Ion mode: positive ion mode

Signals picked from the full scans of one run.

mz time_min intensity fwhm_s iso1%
101.070 9.50 5.7e0 3 -
127.973 9.50 3.0e0 3 -
147.965 9.50 4.1e0 6 -
143.043 9.51 3.0e0 3 -
111.710 9.52 4.1e0 5 -
158.007 9.53 1.1e1 2 -
165.992 9.53 8.1e0 12 -
115.963 9.54 2.2e1 5 -
110.521 9.54 6.1e0 9 -
139.994 9.55 2.0e1 6 -
171.150 9.55 5.1e0 4 -
102.030 9.56 8.1e0 4 -
101.074 9.57 5.1e0 6 -
142.955 9.58 4.1e0 4 -
258.894 9.59 9.1e0 5 -
130.008 9.59 6.1e0 3 -
187.979 9.59 3.6e0 6 -
117.967 9.60 7.1e0 6 -
153.994 9.60 5.1e0 4 -
158.008 9.61 1.2e1 5 -
243.906 9.61 6.1e0 5 -
102.133 9.61 5.6e0 4 -
129.960 9.62 2.0e0 6 -
112.324 9.66 2.0e0 4 -
139.988 9.67 2.4e1 10 -
160.978 9.67 5.7e0 3 -
142.978 9.67 4.1e0 5 -
169.978 9.67 1.4e1 4 -
259.889 9.71 6.1e0 3 -
137.990 9.71 5.1e0 4 -
101.511 9.72 5.1e0 4 -
204.971 9.72 4.1e0 3 -
154.994 9.74 2.2e1 6 -
113.017 9.74 9.0e0 11 -
127.970 9.75 4.1e0 4 -
241.883 9.77 1.8e1 4 -
143.966 9.78 1.9e1 6 -
169.984 9.78 1.4e1 7 -
187.955 9.78 8.1e0 3 -
101.074 9.78 5.1e0 3 -
